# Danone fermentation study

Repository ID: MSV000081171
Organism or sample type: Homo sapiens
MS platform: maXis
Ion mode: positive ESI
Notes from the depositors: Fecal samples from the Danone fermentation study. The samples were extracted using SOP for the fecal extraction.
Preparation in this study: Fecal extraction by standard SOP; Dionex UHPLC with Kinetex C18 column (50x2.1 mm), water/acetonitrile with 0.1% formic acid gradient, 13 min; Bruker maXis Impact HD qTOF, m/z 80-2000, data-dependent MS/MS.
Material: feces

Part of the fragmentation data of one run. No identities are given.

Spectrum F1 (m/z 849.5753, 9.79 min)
mass        Rel. Int. %
158.968     6
226.950     16
242.933     6
565.438     6
815.565     6
816.034     9
826.571     12
827.073     10
845.567     7
846.575     6
847.093     7
847.245     6
847.614     15
849.577     100

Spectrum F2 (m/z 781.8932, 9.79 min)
mass        Rel. Int. %
90.979      35
158.965     42
215.147     37
226.950     100
305.872     36
325.217     49
389.250     34
496.842     38
621.419     38
762.998     37
778.489     35
778.616     37
779.511     63
781.887     83

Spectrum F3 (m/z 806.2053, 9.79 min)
mass        Rel. Int. %
158.963     20
226.952     53
362.918     20
430.915     23
498.905     17
783.538     77
783.877     100
784.214     73
784.545     44
784.881     24
802.209     11
802.546     34
802.874     13
803.544     17

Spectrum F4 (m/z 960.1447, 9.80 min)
mass        Rel. Int. %
87.044      2
158.965     2
226.952     4
498.896     2
930.630     3
931.134     2
936.641     4
937.137     5
937.641     6
957.167     8
957.673     8
958.175     10
958.327     2
960.144     100

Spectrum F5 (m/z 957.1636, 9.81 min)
mass        Rel. Int. %
87.046      41
158.965     42
226.949     100
447.289     25
783.892     22
907.637     21
913.650     22
914.623     22
936.633     57
937.130     95
937.632     52
953.628     22
954.145     33
957.166     66

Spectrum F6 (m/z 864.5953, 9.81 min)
mass        Rel. Int. %
158.963     23
184.887     15
216.922     18
226.954     57
352.891     18
841.581     41
841.922     46
842.251     43
860.272     24
860.587     64
860.921     70
861.253     37
861.586     73
864.590     100

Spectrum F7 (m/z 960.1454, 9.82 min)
mass        Rel. Int. %
87.044      3
226.952     5
624.846     2
908.116     2
931.138     2
936.635     6
937.147     7
937.643     4
938.634     2
957.173     10
957.662     11
958.001     3
958.177     6
960.145     100

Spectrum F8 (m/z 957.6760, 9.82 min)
mass        Rel. Int. %
87.044      38
226.954     41
362.931     21
679.470     20
907.628     17
908.618     25
936.632     72
937.137     100
937.647     66
938.157     25
938.638     25
953.609     25
955.198     19
957.668     81

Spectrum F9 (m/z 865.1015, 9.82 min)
mass        Rel. Int. %
158.963     12
184.888     12
218.918     10
226.951     41
294.943     9
841.597     9
842.255     12
860.585     14
860.897     12
861.261     12
861.595     14
862.608     12
863.572     22
865.107     100

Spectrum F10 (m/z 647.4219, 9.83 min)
mass        Rel. Int. %
87.042      10
158.965     4
247.833     3
305.875     5
325.219     4
337.108     19
338.097     3
389.244     4
409.770     4
438.286     4
447.295     7
525.350     4
626.412     4
647.426     100

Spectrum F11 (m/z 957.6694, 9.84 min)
mass        Rel. Int. %
87.045      37
226.962     29
679.479     20
795.544     25
908.130     18
914.648     16
936.635     100
937.142     81
937.639     70
938.147     29
953.650     16
954.397     15
955.587     16
957.673     57

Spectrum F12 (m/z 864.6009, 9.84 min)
mass        Rel. Int. %
216.922     13
226.952     20
320.864     6
362.932     9
566.923     6
841.585     12
841.921     15
842.260     17
860.260     16
860.589     19
860.915     42
861.260     21
861.602     6
864.592     100

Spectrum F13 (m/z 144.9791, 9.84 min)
mass        Rel. Int. %
121.966     100
122.971     3
123.965     5
131.961     12
144.983     31

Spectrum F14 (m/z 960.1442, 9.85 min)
mass        Rel. Int. %
87.045      1
226.953     2
564.374     1
913.641     1
936.642     4
937.135     8
937.641     4
938.147     3
957.162     8
957.545     1
957.664     6
958.188     3
958.340     1
960.142     100

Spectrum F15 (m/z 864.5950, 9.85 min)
mass        Rel. Int. %
216.921     6
226.952     9
337.102     6
581.427     8
841.590     10
841.924     10
842.221     7
860.574     26
860.922     35
861.260     25
861.581     12
862.146     8
862.639     13
864.600     100

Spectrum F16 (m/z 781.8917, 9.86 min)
mass        Rel. Int. %
157.121     44
175.132     33
226.952     37
325.216     36
363.921     32
447.290     38
525.347     40
563.378     49
737.514     37
778.454     36
778.603     45
779.520     66
779.563     33
781.891     100

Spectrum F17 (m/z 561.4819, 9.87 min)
mass        Rel. Int. %
90.976      9
158.964     11
184.888     7
222.147     6
226.950     33
474.844     7
502.318     7
512.409     7
515.326     12
536.394     7
555.464     7
559.374     100
559.518     82
561.488     69

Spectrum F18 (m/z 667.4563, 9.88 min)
mass        Rel. Int. %
158.962     6
186.123     4
226.950     45
245.030     7
294.937     5
362.926     22
430.911     14
647.421     7
648.121     20
648.443     21
648.777     7
665.566     14
665.805     4
667.455     100

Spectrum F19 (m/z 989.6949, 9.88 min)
mass        Rel. Int. %
226.954     40
243.937     9
379.907     7
447.908     7
651.871     7
783.961     7
902.586     10
959.648     26
960.149     49
960.661     39
961.145     8
961.649     10
966.660     7
989.681     100

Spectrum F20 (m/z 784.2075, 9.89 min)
mass        Rel. Int. %
157.122     1
226.950     3
244.168     1
325.216     2
331.210     2
737.502     2
776.872     1
781.532     2
781.889     6
782.223     8
782.307     1
782.560     5
782.669     1
784.211     100

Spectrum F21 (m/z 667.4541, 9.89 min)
mass        Rel. Int. %
117.091     3
158.963     11
226.950     21
267.170     3
362.926     16
430.920     6
647.423     4
648.122     5
648.449     3
648.785     4
664.453     4
665.450     3
665.566     11
667.457     100

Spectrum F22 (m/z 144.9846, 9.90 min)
mass        Rel. Int. %
121.965     100
122.969     2
123.962     3
131.961     15
144.982     24

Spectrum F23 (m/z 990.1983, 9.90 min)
mass        Rel. Int. %
158.966     9
218.916     5
226.952     19
362.926     6
515.880     7
784.248     6
959.647     28
960.145     10
960.651     17
961.167     11
983.959     5
987.184     7
988.679     33
990.186     100

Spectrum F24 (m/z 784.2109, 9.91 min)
mass        Rel. Int. %
175.133     1
216.924     1
226.952     4
267.178     2
325.218     1
447.299     1
467.305     2
679.458     2
764.179     2
781.884     6
782.215     4
782.553     5
782.667     2
784.207     100

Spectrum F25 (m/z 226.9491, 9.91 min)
mass        Rel. Int. %
90.977      100
158.962     63
184.205     3

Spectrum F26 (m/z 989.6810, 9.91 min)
mass        Rel. Int. %
226.950     20
294.933     4
692.634     5
719.884     4
959.517     4
959.641     17
960.145     18
960.232     4
960.654     4
986.701     8
987.231     7
987.716     7
987.813     4
989.682     100

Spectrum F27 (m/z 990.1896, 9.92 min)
mass        Rel. Int. %
150.128     4
158.965     4
226.950     21
448.831     4
515.895     4
959.640     7
960.123     12
960.653     9
965.644     5
987.211     6
987.727     6
988.204     5
988.665     34
990.186     100

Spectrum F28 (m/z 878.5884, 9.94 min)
mass        Rel. Int. %
158.966     21
217.102     10
226.953     19
268.955     10
844.058     13
844.560     13
856.099     10
860.931     14
875.656     15
876.118     13
876.609     19
876.652     16
876.705     13
878.597     100

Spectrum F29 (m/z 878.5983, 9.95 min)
mass        Rel. Int. %
158.963     7
216.922     8
226.951     13
320.867     8
362.915     8
430.916     10
554.805     7
844.551     8
855.588     11
856.095     7
876.113     10
876.621     13
876.694     13
878.598     100

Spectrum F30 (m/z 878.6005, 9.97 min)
mass        Rel. Int. %
217.103     8
226.954     22
243.938     11
362.928     13
843.554     8
844.078     7
855.586     15
856.087     8
856.602     7
875.098     9
876.111     7
876.616     12
876.694     16
878.594     100

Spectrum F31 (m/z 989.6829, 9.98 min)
mass        Rel. Int. %
226.952     5
430.912     2
446.813     2
959.620     2
960.141     1
965.660     3
966.164     3
986.191     4
986.690     6
987.207     5
987.714     9
988.106     2
988.156     2
989.681     100

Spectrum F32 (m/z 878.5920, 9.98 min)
mass        Rel. Int. %
200.948     6
226.951     14
654.441     5
855.585     8
856.097     12
856.574     8
860.245     5
861.246     6
874.591     8
875.705     6
876.110     13
876.627     8
876.710     8
878.604     100

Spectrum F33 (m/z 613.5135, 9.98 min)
mass        Rel. Int. %
90.976      12
137.132     5
226.950     16
311.922     7
329.205     6
333.271     11
352.896     5
362.910     5
593.387     5
610.081     5
610.342     6
611.385     62
611.894     39
613.517     100

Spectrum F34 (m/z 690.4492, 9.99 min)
mass        Rel. Int. %
216.922     11
226.952     16
420.883     9
666.782     7
667.100     18
667.367     6
667.456     88
667.789     100
668.125     56
668.451     20
668.806     7
686.795     14
687.145     8
687.459     14

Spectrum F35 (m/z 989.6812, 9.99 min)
mass        Rel. Int. %
87.043      2
226.950     6
959.641     1
960.143     2
960.654     2
965.656     5
966.164     4
966.682     1
986.194     4
986.702     5
987.200     5
987.595     1
987.705     3
989.684     100

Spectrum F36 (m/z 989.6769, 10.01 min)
mass        Rel. Int. %
87.044      2
158.966     2
226.948     5
362.926     2
965.660     8
966.157     4
966.664     5
967.177     3
986.186     4
986.689     6
987.200     4
987.706     3
988.159     2
989.679     100

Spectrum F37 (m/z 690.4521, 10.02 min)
mass        Rel. Int. %
226.950     20
352.902     8
420.888     9
666.774     11
667.113     23
667.455     100
667.792     97
668.120     85
668.460     18
668.807     16
686.449     9
686.797     13
687.457     15
687.812     8

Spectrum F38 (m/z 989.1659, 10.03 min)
mass        Rel. Int. %
87.043      4
200.121     2
226.951     6
329.199     2
795.542     3
960.637     2
965.652     8
966.160     12
966.652     6
967.187     2
986.181     4
986.690     3
987.212     6
989.167     100

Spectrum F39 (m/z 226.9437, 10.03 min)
mass        Rel. Int. %
90.977      100
158.964     34

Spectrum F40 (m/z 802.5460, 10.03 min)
mass        Rel. Int. %
87.044      6
158.962     11
226.950     59
430.913     21
498.903     20
783.538     64
783.879     61
784.224     37
784.542     15
784.878     8
799.535     6
800.874     8
801.037     10
802.548     100

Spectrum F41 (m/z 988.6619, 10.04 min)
mass        Rel. Int. %
87.044      2
158.966     3
226.951     10
362.928     2
430.920     2
959.626     2
965.666     11
966.159     8
966.657     4
967.178     2
986.184     6
986.699     10
987.114     2
988.662     100

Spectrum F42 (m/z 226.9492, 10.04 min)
mass        Rel. Int. %
90.977      100
115.967     2
128.150     2
144.104     3
158.963     38
159.966     3
166.153     3
184.207     3

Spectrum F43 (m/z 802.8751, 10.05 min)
mass        Rel. Int. %
158.962     22
226.951     75
227.953     11
362.927     29
430.910     18
498.903     12
634.878     9
783.541     66
783.879     66
784.209     36
784.545     18
800.558     12
801.220     10
802.878     100

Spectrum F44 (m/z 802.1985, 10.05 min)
mass        Rel. Int. %
90.977      8
158.963     17
226.950     43
362.924     11
430.915     17
498.895     11
783.540     34
783.876     71
784.213     33
784.496     8
784.550     14
799.600     9
800.551     16
802.205     100

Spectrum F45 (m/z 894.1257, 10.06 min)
mass        Rel. Int. %
90.975      13
158.964     7
196.108     8
200.950     13
216.923     15
226.949     32
358.225     7
362.918     8
398.293     9
445.952     10
581.424     14
596.915     8
891.690     13
894.120     100

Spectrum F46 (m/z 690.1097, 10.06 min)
mass        Rel. Int. %
101.071     6
622.779     6
666.773     13
667.109     21
667.457     100
667.792     87
668.125     41
668.453     10
668.792     12
686.379     6
686.449     17
686.805     28
687.145     23
687.449     24

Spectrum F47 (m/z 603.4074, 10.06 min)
mass        Rel. Int. %
82.944      8
155.142     6
158.966     16
175.124     6
226.954     23
260.147     6
298.967     7
433.331     6
560.041     7
589.755     6
601.140     6
601.521     6
601.570     10
603.410     100

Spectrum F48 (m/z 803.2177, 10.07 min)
mass        Rel. Int. %
158.966     12
226.951     49
362.930     16
430.914     26
498.893     14
783.540     49
783.876     57
784.208     45
784.544     25
784.872     15
800.547     17
801.216     11
801.577     12
803.217     100

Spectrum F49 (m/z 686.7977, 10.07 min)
mass        Rel. Int. %
158.959     14
181.953     11
226.951     22
345.739     12
379.916     12
666.777     61
667.112     41
667.396     11
667.451     100
667.790     85
668.122     60
668.388     11
668.449     18
686.797     86

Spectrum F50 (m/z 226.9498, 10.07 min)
mass        Rel. Int. %
90.976      100
108.989     3
144.076     2
144.102     4
158.964     36
161.022     2
184.205     4

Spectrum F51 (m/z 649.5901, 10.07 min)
mass        Rel. Int. %
140.070     5
158.964     8
226.870     5
226.950     8
243.937     9
267.174     6
337.106     100
338.108     18
601.418     6
646.419     10
646.932     11
647.425     63
647.558     8
647.753     21

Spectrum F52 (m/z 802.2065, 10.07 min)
mass        Rel. Int. %
158.964     47
226.949     100
294.943     10
362.922     22
430.915     45
498.862     8
498.907     30
783.541     49
783.882     54
784.214     28
784.547     22
797.050     8
800.540     13
802.209     59

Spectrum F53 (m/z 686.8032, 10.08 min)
mass        Rel. Int. %
226.951     34
243.943     9
352.899     10
362.924     8
666.774     12
667.119     10
667.458     68
667.791     83
668.124     63
668.458     28
668.803     11
683.961     12
684.925     8
686.805     100

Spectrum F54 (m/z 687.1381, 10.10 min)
mass        Rel. Int. %
226.953     10
379.899     6
447.291     6
618.579     6
666.764     9
667.106     11
667.460     36
667.792     43
668.122     20
668.483     8
683.440     6
683.948     5
685.436     100
687.140     45

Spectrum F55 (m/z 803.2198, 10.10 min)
mass        Rel. Int. %
158.963     11
226.952     45
362.927     15
430.914     16
498.904     13
634.879     5
783.545     32
783.879     37
784.227     11
784.889     6
799.528     7
800.540     7
801.224     6
803.222     100

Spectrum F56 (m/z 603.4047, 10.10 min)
mass        Rel. Int. %
90.974      10
158.964     24
201.123     8
226.954     36
235.157     8
247.233     7
260.165     7
294.934     8
309.998     9
401.947     9
429.298     8
533.007     9
539.088     7
603.409     100

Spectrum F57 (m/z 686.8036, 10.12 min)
mass        Rel. Int. %
226.951     21
233.169     4
666.760     6
667.455     29
667.792     18
668.123     16
668.457     8
679.480     5
682.692     4
683.450     6
683.574     4
683.953     9
685.169     4
686.806     100

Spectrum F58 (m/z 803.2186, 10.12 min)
mass        Rel. Int. %
158.965     13
226.950     35
362.928     13
430.914     19
498.904     17
566.881     9
783.540     23
783.877     27
784.523     10
784.875     8
800.890     8
801.236     10
801.563     8
803.219     100

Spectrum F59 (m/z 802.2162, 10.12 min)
mass        Rel. Int. %
90.976      12
101.071     16
158.963     17
226.950     83
294.943     10
362.927     20
430.915     31
498.902     24
681.212     9
783.546     51
783.874     36
784.212     16
800.558     17
802.209     100

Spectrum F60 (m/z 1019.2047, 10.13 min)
mass        Rel. Int. %
90.981      10
226.953     39
308.961     6
362.928     10
430.912     8
678.900     6
988.695     7
989.156     13
989.671     14
990.170     7
990.699     6
996.759     6
1017.692    81
1019.217    100

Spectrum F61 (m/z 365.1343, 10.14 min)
mass        Rel. Int. %
90.976      14
130.993     1
139.107     1
158.964     10
161.019     1
162.996     1
226.906     1
226.951     15
227.931     1
227.954     1
243.101     1
300.222     1
363.234     2
365.135     100

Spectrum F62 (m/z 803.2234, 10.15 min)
mass        Rel. Int. %
101.070     7
158.963     15
226.952     37
362.928     15
430.911     20
498.904     9
566.882     7
783.531     12
783.874     21
784.210     12
784.547     8
799.634     6
801.229     12
803.223     100

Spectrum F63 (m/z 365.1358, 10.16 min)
mass        Rel. Int. %
90.977      11
158.965     9
180.185     1
226.899     1
226.949     13
227.955     1
243.094     1
263.981     1
297.100     1
322.160     1
362.241     1
363.247     2
365.135     100

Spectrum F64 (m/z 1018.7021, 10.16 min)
mass        Rel. Int. %
216.915     3
226.950     13
757.852     3
989.164     3
989.679     5
990.178     3
990.682     4
1014.769    3
1015.696    9
1016.039    3
1016.250    6
1016.392    4
1016.690    3
1018.700    100

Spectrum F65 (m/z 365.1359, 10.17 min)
mass        Rel. Int. %
90.976      8
158.964     11
161.019     1
226.950     11
227.959     1
363.238     2
365.135     100

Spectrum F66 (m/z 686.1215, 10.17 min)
mass        Rel. Int. %
158.966     4
175.134     6
261.169     5
379.916     8
417.242     4
589.378     5
627.434     4
666.783     4
667.456     5
667.797     7
683.446     5
683.951     4
684.467     7
686.123     100

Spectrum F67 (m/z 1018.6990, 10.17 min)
mass        Rel. Int. %
87.045      5
130.094     3
226.950     8
243.937     4
294.942     3
362.927     6
880.651     4
993.995     4
994.673     11
995.184     9
996.192     4
1015.724    9
1016.751    4
1018.695    100

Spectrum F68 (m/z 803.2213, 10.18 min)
mass        Rel. Int. %
158.964     12
226.949     35
362.930     6
430.903     9
498.901     7
783.537     11
783.881     9
784.218     7
786.863     7
799.587     7
800.512     8
801.232     10
801.558     12
803.220     100

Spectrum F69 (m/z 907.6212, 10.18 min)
mass        Rel. Int. %
158.965     16
226.952     53
362.922     27
429.281     8
430.917     21
498.897     18
634.869     13
702.869     15
770.855     11
873.575     7
903.112     15
903.668     16
904.690     12
907.615     100

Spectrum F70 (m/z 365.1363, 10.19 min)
mass        Rel. Int. %
90.976      11
158.963     9
159.964     1
226.949     13
227.953     2
243.099     1
252.873     1
363.242     1
365.134     100

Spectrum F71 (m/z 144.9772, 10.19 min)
mass        Rel. Int. %
121.965     100
123.964     4
131.962     13

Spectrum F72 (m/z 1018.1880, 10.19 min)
mass        Rel. Int. %
158.966     4
226.953     17
265.963     4
336.922     3
337.098     4
362.926     3
994.679     5
995.188     7
995.689     3
1015.232    10
1015.702    10
1015.811    3
1016.206    5
1018.186    100

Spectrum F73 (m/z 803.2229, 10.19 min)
mass        Rel. Int. %
87.045      7
90.977      4
101.069     4
158.964     11
226.951     24
362.927     14
430.917     7
498.897     6
566.886     5
782.853     4
783.868     6
784.217     12
801.563     5
803.220     100

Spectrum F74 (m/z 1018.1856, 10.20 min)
mass        Rel. Int. %
90.978      2
226.954     12
268.968     3
362.928     3
430.934     3
907.618     3
989.166     3
994.681     3
995.187     3
995.682     6
1015.202    4
1015.699    8
1016.217    7
1018.186    100

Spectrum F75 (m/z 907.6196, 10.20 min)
mass        Rel. Int. %
101.070     11
158.964     20
226.952     100
294.934     12
362.924     14
430.912     20
566.886     11
634.872     10
702.856     21
872.579     9
884.603     10
903.618     14
905.639     10
907.616     76

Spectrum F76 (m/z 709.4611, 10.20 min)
mass        Rel. Int. %
158.962     18
226.953     36
365.137     100
366.140     28
686.122     39
686.463     32
686.804     90
687.134     93
687.470     73
687.814     25
695.487     17
706.146     21
706.436     22
706.489     24

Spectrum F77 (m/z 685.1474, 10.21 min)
mass        Rel. Int. %
90.976      100
158.962     81
200.120     62
233.175     73
267.190     54
389.256     54
438.802     48
447.302     53
561.360     57
563.372     63
671.113     62

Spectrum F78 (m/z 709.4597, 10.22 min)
mass        Rel. Int. %
158.961     12
200.946     10
226.952     15
365.137     44
366.136     10
686.130     29
686.451     26
686.805     100
687.140     72
687.472     74
687.808     27
705.802     18
706.490     15
707.491     33

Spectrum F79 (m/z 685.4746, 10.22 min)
mass        Rel. Int. %
87.044      52
117.092     37
226.951     100
362.938     45
429.283     37
545.360     35
563.381     37
582.406     35
679.474     39
680.142     32
683.425     64

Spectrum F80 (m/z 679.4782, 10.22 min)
mass        Rel. Int. %
90.977      9
226.952     12
287.190     8
337.107     49
365.136     100
366.137     29
371.243     11
380.249     8
447.282     10
631.416     10
675.956     13
676.790     16
677.411     46
677.474     20

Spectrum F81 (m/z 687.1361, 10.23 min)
mass        Rel. Int. %
226.954     1
267.179     1
305.869     1
325.214     1
438.290     1
505.326     1
667.787     1
671.124     2
685.151     2
685.438     42
687.139     100

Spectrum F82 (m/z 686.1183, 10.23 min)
mass        Rel. Int. %
99.080      4
216.919     3
226.954     7
261.168     3
264.184     4
331.208     3
345.242     3
417.243     3
670.782     4
671.459     3
683.422     6
684.463     6
686.123     100

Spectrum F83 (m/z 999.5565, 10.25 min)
mass        Rel. Int. %
226.950     6
337.104     100
338.108     15
685.432     14
686.439     9
687.448     3

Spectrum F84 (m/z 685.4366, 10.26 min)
mass        Rel. Int. %
685.436     100

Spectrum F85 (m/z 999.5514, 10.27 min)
mass        Rel. Int. %
226.952     2
337.105     100
338.108     19
339.111     3
685.437     14
686.444     5
687.442     2

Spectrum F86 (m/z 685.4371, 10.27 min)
mass        Rel. Int. %
685.145     1
685.437     100

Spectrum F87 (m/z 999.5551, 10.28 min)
mass        Rel. Int. %
226.952     3
337.104     100
338.107     17
339.110     2
685.437     19
686.442     8

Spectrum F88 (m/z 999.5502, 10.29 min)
mass        Rel. Int. %
337.041     2
337.104     100
338.108     20
339.106     2
685.433     17
686.436     6
687.444     3

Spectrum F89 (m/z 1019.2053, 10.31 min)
mass        Rel. Int. %
200.950     6
226.951     8
355.285     4
362.924     4
430.929     3
994.682     7
995.681     4
1015.198    3
1015.693    3
1016.216    6
1016.717    7
1017.238    4
1017.680    63
1019.206    100

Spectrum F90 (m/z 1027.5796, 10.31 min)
mass        Rel. Int. %
158.962     7
226.951     23
362.237     6
362.928     4
365.135     100
366.138     25
367.139     6
369.297     3
685.435     13
686.435     7
981.668     3
1025.630    8
1025.684    5
1025.742    3

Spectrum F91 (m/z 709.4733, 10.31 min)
mass        Rel. Int. %
226.952     7
365.135     24
469.925     8
686.119     12
686.452     26
686.801     40
687.138     100
687.471     75
687.810     15
688.144     11
705.808     22
706.151     30
706.487     50
706.822     16
